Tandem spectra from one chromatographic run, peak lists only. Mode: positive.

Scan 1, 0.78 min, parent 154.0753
{87.030, 13}
{88.022, 5}
{93.034, 7}
{95.083, 6}
{96.034, 25}
{105.038, 25}
{109.104, 6}
{111.044, 11}
{114.043, 12}
{116.974, 5}
{122.035, 6}
{125.054, 16}
{126.034, 5}
{126.069, 6}
{132.024, 7}
{133.047, 6}
{134.058, 25}
{137.030, 6}
{137.100, 6}
{140.051, 6}
{151.029, 8}
{154.075, 100}

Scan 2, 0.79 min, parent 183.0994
{97.971, 6}
{99.045, 7}
{104.017, 7}
{123.049, 7}
{125.060, 6}
{137.097, 5}
{139.083, 7}
{140.967, 5}
{140.998, 6}
{151.065, 7}
{153.060, 5}
{155.068, 7}
{155.086, 6}
{156.139, 8}
{159.970, 5}
{162.058, 5}
{165.017, 9}
{165.052, 5}
{168.042, 6}
{172.052, 6}
{179.050, 6}
{183.100, 100}

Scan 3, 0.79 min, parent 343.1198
{146.059, 18}
{154.073, 17}
{157.084, 100}
{171.030, 23}
{173.050, 29}
{177.164, 20}
{183.073, 17}
{183.098, 24}
{184.146, 18}
{188.092, 18}
{191.060, 42}
{208.065, 18}
{209.026, 42}
{209.079, 82}
{227.038, 66}
{247.102, 17}
{253.122, 17}
{263.083, 18}
{307.142, 94}
{325.102, 17}
{341.267, 28}
{343.121, 74}

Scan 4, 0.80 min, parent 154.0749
{87.029, 6}
{95.048, 6}
{95.088, 9}
{96.031, 8}
{105.038, 21}
{107.045, 7}
{108.049, 8}
{109.102, 8}
{114.043, 16}
{115.006, 12}
{117.069, 7}
{133.017, 7}
{134.060, 21}
{135.063, 6}
{136.052, 8}
{137.021, 9}
{137.057, 6}
{137.099, 7}
{141.066, 7}
{142.067, 8}
{152.130, 7}
{154.075, 100}

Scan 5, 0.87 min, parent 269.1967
{117.091, 46}
{118.095, 5}
{135.103, 100}
{136.107, 8}
{137.107, 5}
{154.074, 7}
{157.084, 17}
{171.036, 4}
{172.097, 5}
{201.093, 6}

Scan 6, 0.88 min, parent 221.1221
{105.038, 11}
{106.001, 6}
{119.010, 5}
{123.044, 9}
{125.054, 5}
{126.031, 5}
{132.953, 5}
{134.058, 6}
{146.069, 6}
{148.055, 5}
{154.075, 100}
{155.078, 6}
{157.083, 5}
{167.115, 5}
{174.113, 5}
{176.128, 7}
{181.088, 7}
{182.125, 8}
{189.039, 6}
{193.059, 6}
{198.082, 5}
{212.030, 5}

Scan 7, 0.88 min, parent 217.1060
{97.066, 7}
{117.097, 6}
{125.038, 6}
{127.076, 7}
{139.074, 9}
{141.090, 7}
{146.090, 7}
{150.048, 7}
{154.078, 8}
{156.078, 6}
{156.113, 7}
{157.088, 12}
{158.076, 6}
{172.102, 8}
{173.044, 6}
{176.062, 7}
{181.043, 6}
{181.118, 7}
{183.106, 6}
{189.042, 6}
{199.098, 7}
{217.105, 100}

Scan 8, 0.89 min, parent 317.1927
{99.117, 5}
{111.972, 5}
{117.094, 7}
{135.103, 6}
{151.099, 8}
{154.077, 6}
{156.141, 4}
{157.084, 100}
{158.086, 11}
{158.116, 4}
{159.025, 4}
{159.072, 5}
{181.082, 11}
{182.077, 14}
{182.133, 4}
{183.064, 11}
{183.098, 23}
{207.038, 5}
{239.092, 5}
{249.127, 8}
{257.114, 6}
{315.108, 6}

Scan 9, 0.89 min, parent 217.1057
{81.070, 10}
{105.033, 6}
{118.084, 7}
{121.069, 6}
{124.088, 7}
{130.998, 6}
{131.089, 7}
{145.049, 6}
{146.085, 12}
{151.082, 6}
{154.078, 6}
{157.086, 11}
{158.081, 10}
{161.062, 7}
{164.981, 6}
{166.073, 7}
{170.120, 9}
{183.102, 7}
{187.084, 8}
{196.079, 6}
{203.097, 7}
{217.106, 100}

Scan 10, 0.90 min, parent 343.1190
{157.085, 100}
{158.089, 24}
{159.100, 14}
{173.050, 27}
{182.125, 14}
{184.070, 14}
{189.043, 24}
{191.058, 75}
{207.146, 13}
{209.021, 34}
{209.078, 41}
{210.081, 22}
{227.036, 47}
{229.036, 24}
{245.008, 14}
{267.174, 15}
{278.118, 16}
{296.199, 16}
{305.134, 17}
{307.143, 54}
{341.268, 36}
{343.118, 70}

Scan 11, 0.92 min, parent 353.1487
{82.945, 11}
{96.995, 10}
{114.070, 12}
{154.075, 11}
{157.084, 84}
{163.079, 11}
{173.046, 28}
{191.059, 46}
{195.078, 11}
{201.113, 12}
{202.160, 11}
{210.050, 13}
{217.039, 14}
{219.054, 100}
{221.076, 16}
{237.064, 68}
{238.072, 15}
{240.770, 13}
{257.081, 10}
{306.006, 10}
{307.144, 36}
{351.210, 15}

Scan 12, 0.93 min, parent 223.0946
{90.054, 20}
{96.030, 18}
{110.101, 18}
{121.097, 19}
{124.029, 21}
{128.080, 19}
{132.081, 17}
{141.085, 18}
{143.069, 17}
{146.083, 20}
{154.073, 34}
{155.079, 24}
{156.068, 19}
{163.090, 19}
{167.082, 24}
{183.095, 17}
{187.052, 19}
{189.132, 35}
{190.208, 19}
{195.089, 19}
{201.074, 20}
{223.092, 100}

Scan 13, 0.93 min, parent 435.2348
{132.077, 11}
{156.048, 11}
{157.084, 100}
{158.086, 27}
{164.043, 11}
{175.079, 11}
{199.111, 11}
{215.025, 11}
{226.122, 15}
{240.092, 11}
{245.081, 11}
{246.907, 11}
{259.132, 11}
{262.129, 12}
{267.155, 11}
{277.081, 14}
{291.154, 11}
{301.141, 28}
{303.107, 13}
{354.126, 11}
{373.147, 14}
{377.105, 11}

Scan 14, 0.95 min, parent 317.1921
{89.060, 5}
{111.077, 5}
{116.062, 4}
{117.094, 6}
{128.116, 5}
{132.079, 5}
{157.084, 100}
{158.088, 15}
{167.082, 6}
{170.079, 5}
{175.082, 6}
{181.080, 6}
{183.099, 32}
{184.097, 6}
{207.034, 4}
{210.086, 4}
{236.095, 4}
{244.113, 5}
{263.183, 4}
{289.102, 5}
{299.073, 5}
{300.089, 5}

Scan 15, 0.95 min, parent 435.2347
{147.077, 10}
{157.084, 100}
{157.117, 10}
{158.088, 16}
{167.064, 10}
{172.096, 13}
{210.077, 9}
{236.061, 11}
{237.085, 13}
{237.110, 10}
{245.080, 11}
{263.092, 11}
{280.087, 10}
{283.090, 10}
{301.088, 10}
{301.140, 49}
{302.079, 19}
{303.113, 24}
{304.138, 10}
{307.152, 11}
{393.189, 10}
{433.135, 10}

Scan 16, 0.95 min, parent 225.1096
{76.040, 40}
{109.067, 73}
{119.088, 40}
{134.058, 37}
{142.088, 35}
{146.088, 70}
{150.090, 41}
{154.073, 100}
{156.026, 47}
{159.068, 38}
{173.000, 38}
{173.131, 38}
{178.062, 44}
{180.071, 40}
{195.111, 44}
{195.131, 41}
{203.038, 37}
{208.148, 42}
{209.079, 44}
{209.125, 38}
{209.160, 41}
{225.113, 79}

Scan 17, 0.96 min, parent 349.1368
{82.944, 11}
{89.058, 12}
{109.069, 11}
{133.105, 10}
{154.078, 19}
{157.084, 100}
{158.090, 10}
{173.066, 11}
{178.046, 10}
{180.071, 15}
{185.082, 17}
{193.114, 11}
{211.077, 17}
{215.042, 74}
{225.089, 10}
{233.070, 11}
{237.101, 12}
{251.042, 10}
{262.123, 10}
{275.116, 16}
{321.089, 11}
{329.165, 11}

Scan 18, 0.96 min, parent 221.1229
{114.044, 5}
{125.054, 9}
{133.020, 4}
{134.061, 10}
{154.076, 100}
{155.080, 5}

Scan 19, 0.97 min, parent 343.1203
{151.075, 11}
{154.077, 16}
{157.083, 100}
{158.083, 12}
{163.080, 10}
{169.051, 12}
{173.052, 18}
{189.042, 12}
{191.058, 31}
{209.024, 19}
{209.075, 22}
{209.115, 17}
{211.019, 15}
{211.092, 13}
{227.037, 49}
{228.049, 11}
{229.035, 19}
{264.119, 11}
{282.111, 10}
{307.144, 30}
{341.263, 29}
{343.121, 41}

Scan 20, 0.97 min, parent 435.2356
{90.053, 9}
{136.045, 9}
{153.088, 10}
{157.083, 100}
{158.086, 14}
{169.017, 10}
{171.084, 9}
{192.003, 10}
{217.126, 10}
{233.028, 10}
{237.049, 9}
{261.082, 9}
{263.134, 9}
{265.122, 9}
{287.091, 10}
{301.145, 19}
{302.146, 13}
{303.109, 23}
{304.112, 14}
{304.185, 12}
{321.118, 9}
{393.184, 9}

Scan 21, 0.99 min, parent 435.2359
{112.054, 9}
{142.938, 8}
{157.085, 100}
{158.088, 8}
{191.060, 7}
{227.173, 9}
{230.080, 7}
{233.075, 9}
{235.059, 8}
{241.139, 15}
{242.151, 11}
{275.083, 10}
{287.139, 9}
{290.156, 8}
{301.143, 23}
{302.052, 8}
{303.111, 22}
{303.166, 9}
{314.103, 10}
{317.133, 10}
{322.106, 8}
{369.119, 11}

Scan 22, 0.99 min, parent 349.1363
{80.952, 19}
{151.098, 10}
{157.083, 100}
{167.070, 12}
{167.115, 12}
{172.089, 10}
{172.982, 9}
{174.076, 11}
{183.102, 11}
{185.107, 10}
{195.125, 12}
{203.072, 18}
{211.077, 14}
{214.119, 11}
{215.043, 22}
{217.038, 10}
{224.088, 10}
{229.071, 15}
{231.025, 11}
{235.079, 10}
{311.151, 10}
{323.134, 10}

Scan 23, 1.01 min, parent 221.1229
{154.075, 100}
{155.080, 8}

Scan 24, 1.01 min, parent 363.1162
{85.101, 39}
{128.046, 33}
{135.102, 64}
{141.899, 35}
{142.027, 32}
{142.063, 70}
{142.091, 34}
{157.087, 92}
{167.061, 36}
{181.088, 63}
{187.083, 100}
{193.015, 33}
{195.124, 59}
{209.066, 36}
{211.093, 54}
{229.068, 32}
{231.032, 36}
{237.069, 40}
{253.084, 33}
{285.124, 45}
{309.092, 37}
{319.122, 33}

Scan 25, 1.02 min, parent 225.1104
{90.056, 23}
{101.060, 21}
{105.072, 21}
{120.975, 21}
{127.071, 21}
{130.981, 21}
{132.084, 22}
{133.100, 21}
{139.074, 30}
{146.087, 26}
{147.092, 24}
{148.045, 24}
{154.074, 33}
{158.086, 23}
{159.068, 22}
{166.074, 24}
{169.123, 25}
{181.161, 24}
{184.994, 25}
{202.033, 23}
{207.144, 23}
{225.109, 100}

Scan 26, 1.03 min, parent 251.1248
{105.043, 32}
{106.048, 26}
{107.091, 25}
{115.079, 25}
{118.084, 26}
{125.056, 24}
{138.060, 26}
{139.128, 24}
{154.077, 53}
{160.070, 24}
{167.085, 28}
{172.102, 27}
{186.093, 24}
{202.121, 23}
{205.082, 24}
{205.156, 24}
{208.140, 24}
{209.076, 27}
{230.104, 24}
{234.062, 30}
{238.168, 26}
{251.128, 100}

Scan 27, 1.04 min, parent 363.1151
{96.048, 57}
{99.043, 50}
{109.065, 49}
{115.079, 48}
{134.081, 53}
{142.062, 100}
{144.062, 55}
{154.075, 52}
{155.074, 52}
{157.084, 67}
{186.065, 70}
{187.084, 98}
{207.036, 52}
{227.099, 46}
{229.072, 55}
{229.095, 52}
{229.116, 57}
{250.963, 52}
{294.153, 50}
{297.148, 49}
{298.141, 56}
{345.145, 47}

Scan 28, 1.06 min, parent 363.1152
{81.032, 71}
{99.042, 27}
{126.054, 28}
{127.060, 27}
{130.087, 28}
{131.037, 31}
{141.014, 49}
{142.060, 33}
{157.085, 100}
{158.094, 29}
{169.084, 47}
{173.065, 30}
{177.085, 26}
{178.102, 33}
{183.098, 41}
{186.096, 29}
{229.105, 30}
{231.015, 30}
{232.083, 26}
{239.098, 34}
{240.998, 28}
{287.094, 27}

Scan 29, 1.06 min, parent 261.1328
{101.096, 14}
{105.035, 16}
{120.082, 15}
{124.073, 15}
{126.101, 15}
{133.016, 15}
{133.107, 16}
{145.073, 20}
{155.064, 15}
{165.066, 17}
{165.086, 23}
{169.082, 15}
{174.095, 19}
{189.044, 15}
{193.064, 16}
{193.092, 16}
{196.105, 17}
{203.090, 16}
{207.143, 17}
{219.053, 39}
{243.167, 19}
{261.131, 100}

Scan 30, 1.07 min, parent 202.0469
{97.067, 34}
{97.972, 51}
{99.027, 33}
{116.071, 43}
{117.036, 37}
{123.079, 47}
{123.120, 36}
{131.055, 41}
{137.093, 36}
{137.139, 38}
{139.075, 35}
{140.109, 35}
{145.049, 40}
{149.100, 38}
{155.073, 71}
{158.061, 35}
{159.048, 44}
{163.046, 36}
{172.047, 45}
{183.073, 34}
{183.100, 100}
{186.115, 38}

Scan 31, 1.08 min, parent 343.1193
{135.100, 12}
{157.084, 100}
{171.031, 19}
{173.050, 26}
{176.088, 11}
{180.067, 11}
{195.083, 12}
{209.025, 29}
{209.076, 23}
{210.031, 18}
{211.019, 15}
{211.100, 24}
{211.182, 11}
{227.036, 28}
{229.036, 18}
{240.036, 15}
{261.110, 14}
{301.164, 12}
{307.145, 86}
{308.146, 13}
{341.269, 15}
{343.123, 42}

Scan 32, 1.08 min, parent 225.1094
{80.047, 25}
{99.043, 30}
{111.083, 26}
{126.095, 29}
{135.033, 25}
{135.114, 27}
{139.110, 24}
{141.963, 29}
{146.086, 43}
{149.022, 24}
{154.072, 27}
{160.065, 24}
{165.165, 27}
{167.080, 30}
{189.127, 37}
{189.165, 25}
{197.074, 23}
{198.130, 28}
{207.140, 27}
{209.117, 29}
{214.078, 26}
{225.111, 100}

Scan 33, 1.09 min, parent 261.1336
{99.083, 22}
{139.046, 27}
{147.070, 25}
{149.024, 27}
{154.080, 29}
{155.123, 27}
{169.077, 27}
{171.078, 27}
{173.050, 21}
{174.115, 24}
{182.077, 20}
{194.107, 25}
{195.945, 26}
{198.096, 28}
{200.051, 20}
{200.125, 22}
{200.941, 21}
{207.140, 20}
{209.113, 24}
{219.056, 20}
{243.142, 39}
{261.131, 100}

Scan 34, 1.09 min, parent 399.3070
{83.089, 23}
{101.094, 19}
{154.075, 26}
{157.084, 48}
{158.088, 18}
{183.092, 19}
{193.988, 19}
{199.074, 31}
{228.078, 20}
{241.143, 19}
{242.148, 19}
{263.129, 26}
{265.096, 27}
{265.140, 100}
{266.138, 21}
{267.118, 33}
{267.156, 60}
{285.120, 20}
{288.136, 23}
{300.205, 24}
{341.124, 20}
{399.304, 80}

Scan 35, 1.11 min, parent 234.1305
{85.024, 13}
{89.058, 12}
{115.034, 13}
{125.057, 14}
{130.977, 15}
{133.038, 16}
{135.096, 13}
{149.085, 13}
{153.060, 18}
{154.075, 100}
{155.076, 16}
{158.081, 15}
{158.104, 12}
{167.081, 40}
{176.075, 14}
{183.138, 17}
{189.020, 18}
{190.054, 13}
{201.034, 14}
{205.025, 14}
{212.076, 21}
{222.084, 13}

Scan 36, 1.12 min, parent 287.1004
{95.050, 12}
{96.997, 12}
{97.075, 11}
{105.041, 13}
{114.047, 13}
{124.084, 11}
{134.062, 16}
{138.053, 12}
{153.051, 12}
{153.069, 15}
{154.043, 16}
{154.074, 100}
{155.076, 23}
{157.084, 57}
{196.126, 13}
{198.060, 12}
{207.083, 12}
{209.122, 13}
{221.125, 13}
{234.019, 13}
{269.091, 12}
{287.100, 44}

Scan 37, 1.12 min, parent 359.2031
{114.068, 20}
{117.092, 15}
{141.095, 10}
{154.074, 21}
{157.083, 100}
{158.088, 21}
{179.024, 11}
{200.082, 10}
{202.050, 11}
{207.033, 11}
{213.064, 11}
{218.024, 10}
{223.097, 26}
{224.059, 11}
{224.997, 19}
{225.072, 19}
{225.111, 32}
{226.124, 12}
{240.107, 10}
{246.080, 11}
{294.146, 11}
{357.263, 24}

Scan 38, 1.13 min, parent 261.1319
{75.045, 21}
{99.044, 16}
{102.054, 16}
{132.102, 22}
{138.042, 18}
{151.097, 16}
{175.082, 16}
{179.050, 24}
{181.123, 23}
{186.117, 18}
{194.082, 16}
{195.074, 28}
{201.116, 18}
{203.094, 15}
{216.108, 16}
{219.053, 20}
{221.063, 17}
{221.110, 18}
{232.083, 16}
{237.062, 20}
{243.127, 27}
{261.133, 100}

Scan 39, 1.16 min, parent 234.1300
{106.087, 26}
{113.060, 24}
{125.097, 34}
{130.980, 47}
{131.053, 24}
{143.107, 36}
{144.989, 21}
{151.072, 19}
{154.075, 100}
{158.079, 19}
{160.951, 23}
{162.038, 20}
{166.072, 23}
{167.060, 20}
{167.082, 69}
{169.079, 44}
{181.080, 28}
{189.018, 19}
{193.048, 21}
{195.009, 23}
{200.040, 26}
{222.090, 31}

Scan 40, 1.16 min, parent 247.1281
{86.095, 21}
{112.053, 25}
{112.971, 20}
{114.093, 33}
{116.036, 23}
{119.052, 22}
{146.084, 21}
{154.077, 100}
{156.068, 26}
{157.093, 24}
{159.093, 22}
{161.947, 20}
{171.086, 20}
{180.075, 24}
{181.083, 22}
{187.098, 22}
{189.075, 26}
{193.089, 26}
{201.125, 27}
{209.064, 20}
{219.072, 21}
{247.130, 68}

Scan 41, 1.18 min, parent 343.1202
{114.068, 10}
{141.094, 10}
{148.065, 11}
{157.085, 100}
{158.076, 16}
{161.045, 11}
{165.066, 11}
{183.102, 14}
{189.041, 13}
{191.058, 29}
{207.066, 9}
{208.092, 12}
{209.028, 21}
{209.077, 25}
{210.077, 9}
{211.094, 12}
{227.038, 17}
{279.110, 10}
{307.145, 51}
{308.146, 24}
{341.268, 22}
{343.121, 19}

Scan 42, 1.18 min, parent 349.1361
{80.945, 25}
{123.081, 15}
{137.055, 15}
{157.085, 100}
{158.087, 37}
{170.091, 16}
{178.087, 19}
{185.083, 23}
{188.066, 15}
{189.074, 15}
{209.142, 15}
{215.044, 43}
{217.101, 18}
{219.055, 17}
{233.068, 16}
{234.041, 21}
{268.104, 18}
{291.680, 15}
{331.140, 18}
{333.302, 30}
{347.128, 18}
{347.167, 18}

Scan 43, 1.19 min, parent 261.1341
{99.043, 73}
{112.054, 65}
{131.087, 65}
{133.084, 67}
{154.076, 79}
{157.021, 75}
{158.079, 63}
{158.119, 66}
{167.105, 88}
{168.088, 91}
{172.076, 77}
{172.104, 65}
{178.102, 68}
{183.071, 66}
{183.096, 100}
{193.084, 66}
{195.079, 64}
{207.100, 78}
{216.769, 66}
{221.075, 62}
{242.179, 72}
{243.179, 82}

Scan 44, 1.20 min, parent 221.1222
{105.041, 10}
{125.056, 8}
{154.076, 100}

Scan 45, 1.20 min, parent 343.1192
{154.075, 19}
{157.084, 100}
{157.111, 14}
{162.027, 13}
{171.031, 28}
{173.051, 17}
{180.068, 15}
{183.098, 30}
{189.046, 17}
{191.058, 62}
{192.038, 13}
{209.077, 40}
{211.093, 21}
{227.036, 48}
{229.035, 25}
{246.052, 15}
{249.108, 15}
{259.093, 14}
{277.092, 14}
{307.145, 82}
{308.143, 14}
{341.267, 23}

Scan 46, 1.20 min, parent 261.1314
{81.034, 21}
{85.061, 18}
{105.035, 19}
{116.068, 22}
{142.091, 18}
{142.122, 19}
{154.075, 37}
{157.128, 21}
{167.079, 19}
{172.076, 32}
{182.120, 17}
{194.078, 20}
{195.078, 19}
{199.130, 19}
{201.167, 17}
{219.052, 26}
{223.024, 20}
{227.164, 19}
{250.066, 19}
{251.145, 18}
{259.122, 19}
{261.134, 100}

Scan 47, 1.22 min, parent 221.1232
{92.057, 4}
{154.076, 100}
{161.108, 5}
{185.077, 5}
{205.156, 4}
{218.102, 4}
{221.125, 5}

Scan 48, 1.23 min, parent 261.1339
{123.045, 29}
{124.080, 25}
{132.105, 37}
{137.083, 20}
{140.107, 20}
{149.095, 21}
{154.074, 52}
{155.084, 21}
{157.071, 19}
{164.104, 20}
{169.038, 21}
{182.090, 23}
{193.084, 23}
{195.092, 24}
{202.072, 24}
{219.059, 30}
{234.029, 22}
{237.080, 20}
{244.113, 20}
{245.089, 20}
{259.186, 22}
{261.131, 100}

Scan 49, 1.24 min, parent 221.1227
{102.096, 4}
{105.043, 6}
{134.062, 6}
{154.076, 100}
{203.090, 4}

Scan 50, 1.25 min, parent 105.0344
{77.038, 21}
{78.076, 15}
{105.035, 100}

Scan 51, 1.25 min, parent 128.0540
{83.051, 23}
{83.083, 18}
{86.074, 19}
{88.022, 5}
{95.031, 11}
{96.033, 35}
{99.080, 25}
{101.062, 32}
{105.037, 100}
{109.067, 13}
{110.010, 20}
{111.048, 24}
{114.043, 52}
{114.072, 5}
{114.092, 4}
{115.009, 14}
{116.006, 15}
{117.047, 17}
{126.049, 25}

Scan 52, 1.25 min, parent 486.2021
{114.064, 16}
{157.084, 23}
{174.027, 17}
{183.100, 18}
{184.103, 15}
{191.059, 16}
{192.027, 17}
{209.033, 19}
{211.075, 15}
{211.136, 16}
{236.089, 15}
{251.076, 23}
{254.037, 16}
{283.147, 20}
{287.102, 19}
{315.140, 19}
{316.977, 17}
{332.144, 16}
{351.050, 18}
{351.113, 20}
{352.110, 100}
{353.108, 34}

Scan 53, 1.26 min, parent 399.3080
{114.066, 32}
{120.069, 14}
{157.084, 47}
{186.112, 15}
{199.088, 15}
{207.060, 13}
{214.000, 16}
{215.130, 18}
{219.052, 15}
{222.102, 13}
{225.110, 16}
{239.089, 13}
{244.064, 14}
{265.104, 16}
{265.144, 49}
{266.147, 20}
{267.117, 26}
{267.156, 43}
{299.166, 16}
{335.092, 16}
{362.162, 15}
{399.310, 100}

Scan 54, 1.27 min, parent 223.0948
{91.054, 14}
{111.984, 13}
{119.091, 15}
{134.100, 14}
{135.077, 16}
{149.022, 12}
{149.066, 13}
{154.076, 20}
{155.081, 15}
{156.068, 14}
{158.069, 12}
{163.074, 14}
{166.085, 13}
{172.122, 18}
{178.089, 13}
{180.044, 15}
{181.003, 17}
{185.005, 14}
{192.080, 13}
{193.994, 17}
{207.100, 18}
{223.092, 100}

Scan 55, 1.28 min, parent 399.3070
{101.096, 11}
{143.014, 14}
{157.083, 45}
{186.104, 14}
{200.071, 12}
{204.098, 11}
{211.093, 12}
{215.048, 12}
{223.089, 12}
{224.091, 16}
{249.152, 12}
{252.006, 12}
{265.103, 26}
{265.139, 42}
{266.142, 13}
{267.085, 12}
{267.156, 36}
{299.164, 29}
{324.103, 11}
{359.213, 11}
{382.405, 15}
{399.307, 100}

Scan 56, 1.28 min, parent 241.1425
{85.065, 65}
{89.021, 59}
{93.070, 63}
{99.043, 95}
{105.033, 57}
{106.044, 70}
{123.122, 79}
{145.100, 61}
{149.092, 100}
{153.069, 69}
{153.090, 56}
{154.070, 61}
{158.081, 57}
{164.017, 67}
{168.991, 60}
{173.060, 60}
{175.086, 65}
{180.069, 88}
{181.083, 97}
{193.056, 56}
{223.149, 59}
{241.140, 77}

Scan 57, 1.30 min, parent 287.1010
{99.091, 32}
{106.050, 34}
{118.051, 37}
{128.084, 32}
{133.029, 39}
{143.121, 31}
{147.076, 34}
{148.074, 34}
{154.076, 59}
{157.085, 100}
{162.060, 30}
{167.141, 36}
{185.096, 31}
{198.080, 32}
{208.102, 39}
{217.079, 32}
{220.089, 36}
{268.244, 35}
{285.123, 31}
{285.201, 35}
{285.279, 32}
{287.103, 91}

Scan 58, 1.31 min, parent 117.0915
{82.073, 35}
{98.954, 26}
{98.988, 29}
{105.039, 83}
{109.150, 7}
{114.043, 100}
{114.908, 10}
{115.004, 21}
{117.093, 68}

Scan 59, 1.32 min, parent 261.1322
{114.068, 19}
{128.046, 17}
{133.082, 14}
{133.107, 14}
{154.078, 19}
{162.091, 14}
{173.057, 16}
{174.050, 17}
{183.103, 25}
{187.076, 17}
{189.053, 18}
{196.100, 21}
{199.063, 17}
{201.103, 15}
{209.050, 15}
{217.073, 14}
{219.063, 17}
{230.128, 17}
{236.985, 15}
{240.089, 15}
{257.014, 15}
{261.132, 100}

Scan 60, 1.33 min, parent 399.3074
{136.073, 13}
{157.083, 32}
{161.090, 13}
{162.081, 13}
{183.100, 12}
{199.075, 28}
{202.053, 13}
{209.087, 13}
{223.093, 24}
{225.112, 18}
{226.122, 13}
{237.107, 15}
{241.090, 14}
{252.028, 12}
{257.154, 12}
{265.102, 18}
{265.140, 14}
{267.121, 20}
{267.157, 50}
{339.188, 13}
{355.193, 11}
{399.309, 100}

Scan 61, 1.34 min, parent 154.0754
{91.054, 11}
{93.034, 12}
{93.072, 12}
{95.086, 19}
{98.952, 11}
{105.037, 11}
{107.050, 12}
{107.092, 13}
{109.027, 14}
{110.061, 13}
{113.062, 14}
{114.045, 16}
{115.004, 11}
{118.995, 11}
{119.015, 11}
{125.014, 12}
{125.056, 11}
{133.018, 12}
{137.009, 11}
{137.057, 14}
{137.100, 21}
{154.074, 100}

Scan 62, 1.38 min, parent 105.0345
{77.040, 22}
{78.040, 17}
{95.048, 21}
{97.030, 18}
{105.034, 100}

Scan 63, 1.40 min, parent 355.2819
{97.030, 11}
{157.083, 93}
{158.089, 13}
{164.038, 22}
{183.102, 18}
{191.023, 10}
{191.059, 11}
{210.068, 12}
{222.068, 10}
{223.094, 61}
{227.080, 12}
{233.105, 13}
{237.065, 24}
{248.077, 12}
{265.014, 10}
{303.009, 11}
{314.082, 10}
{314.145, 11}
{319.193, 10}
{353.185, 17}
{353.213, 10}
{355.280, 100}

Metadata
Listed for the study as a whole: Homo sapiens, environmental samples
Mass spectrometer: maXis
Preparation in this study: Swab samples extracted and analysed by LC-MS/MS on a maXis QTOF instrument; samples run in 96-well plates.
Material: house floor surface
Dataset: Amazon skin and environmental samples
